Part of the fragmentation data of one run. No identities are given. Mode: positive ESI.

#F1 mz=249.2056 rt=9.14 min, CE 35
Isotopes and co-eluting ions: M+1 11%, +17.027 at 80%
100.9679: 0.047
114.9412: 0.314
116.9137: 0.133
133.0084: 0.018
173.0523: 1.000
174.9911: 0.069
177.0517: 0.016
191.0096: 0.013
193.1539: 0.028
203.1017: 0.031
204.8788: 0.015
208.0107: 0.020
231.0328: 0.073

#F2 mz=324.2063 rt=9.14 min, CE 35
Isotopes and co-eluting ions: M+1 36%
212.1195: 0.031
268.1343: 1.000
279.0695: 0.050

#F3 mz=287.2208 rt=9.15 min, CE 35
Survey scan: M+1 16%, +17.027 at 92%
111.0939: 0.158
124.8901: 0.195
144.9845: 0.151
156.9335: 0.146
159.1683: 0.216
163.0803: 0.231
173.1360: 0.195
174.8817: 0.752
197.0070: 0.461
199.1740: 0.229
211.0226: 0.111
222.9896: 0.863
224.7410: 0.953
229.1997: 0.237
241.0272: 0.374
245.9570: 0.856
246.8874: 0.114
251.1536: 0.529
259.2250: 0.185
269.0569: 1.000
270.0312: 0.439
272.3117: 0.258

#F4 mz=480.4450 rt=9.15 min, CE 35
373.0122: 0.123
400.2166: 0.279
406.9232: 0.254
407.8066: 0.113
420.9735: 0.288
435.0492: 0.628
435.9290: 0.333
438.9836: 0.131
439.9111: 1.000
450.4107: 0.516

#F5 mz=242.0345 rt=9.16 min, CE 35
97.0408: 0.037
108.8974: 0.060
121.0311: 0.070
129.1465: 0.039
135.1706: 0.084
140.9453: 0.026
143.1104: 0.038
156.9938: 0.057
162.1897: 0.023
163.2053: 0.098
167.1293: 0.049
183.0391: 0.072
185.2300: 0.059
196.0437: 0.043
197.0536: 0.062
198.1512: 0.024
200.9199: 1.000
205.1904: 0.110
209.2305: 0.027
218.8414: 0.073
223.1269: 0.300
224.1251: 0.358

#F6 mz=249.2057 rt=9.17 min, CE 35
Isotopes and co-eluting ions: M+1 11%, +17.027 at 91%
100.9896: 0.052
114.9355: 0.338
116.8469: 0.106
133.0329: 0.011
158.8251: 0.014
172.9499: 1.000
174.9185: 0.081
193.1603: 0.029
203.1771: 0.016
207.1108: 0.012
208.0154: 0.013
231.0252: 0.105

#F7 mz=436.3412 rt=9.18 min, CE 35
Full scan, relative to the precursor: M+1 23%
148.9892: 0.034
260.1941: 0.013
278.8040: 0.012
390.3708: 0.095
391.0948: 1.000

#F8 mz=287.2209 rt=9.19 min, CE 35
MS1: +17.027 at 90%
109.0628: 0.115
124.8962: 0.208
137.1427: 0.130
160.9680: 0.264
175.0426: 0.329
198.9657: 0.283
215.2321: 0.415
216.1956: 0.096
223.0447: 0.385
223.8747: 0.104
225.0245: 0.779
231.2251: 0.192
232.8089: 0.138
241.0909: 0.292
243.0832: 0.108
244.9376: 0.193
246.0312: 0.267
250.8891: 0.159
259.1083: 0.104
269.1663: 1.000
270.1450: 0.170
271.0511: 0.166

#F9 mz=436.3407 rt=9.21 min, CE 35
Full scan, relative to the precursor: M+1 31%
148.9534: 0.024
278.8607: 0.012
384.8976: 0.011
390.9812: 1.000

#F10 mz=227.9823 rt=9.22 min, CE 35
95.0991: 0.015
108.9012: 0.011
135.0788: 0.020
182.0753: 0.016
186.8655: 1.000
200.0594: 0.010
209.0924: 0.045
210.0882: 0.045
211.1115: 0.016

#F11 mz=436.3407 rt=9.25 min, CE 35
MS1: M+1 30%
149.0652: 0.025
278.1220: 0.010
278.9830: 0.016
391.0400: 1.000
395.2243: 0.015
418.1870: 0.018

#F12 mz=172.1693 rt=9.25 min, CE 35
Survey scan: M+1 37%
72.0926: 0.012
89.0087: 0.100
89.9828: 0.057
93.1148: 0.014
115.9888: 0.179
120.9404: 0.016
125.8889: 0.595
130.9694: 1.000
144.1284: 0.018
150.8848: 0.017
153.9325: 0.098
155.1010: 0.030

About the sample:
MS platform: LTQ-FT (Thermo Fisher Scientific)
Run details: a blank or control run
Data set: LC-MS analysis of parsley
Repository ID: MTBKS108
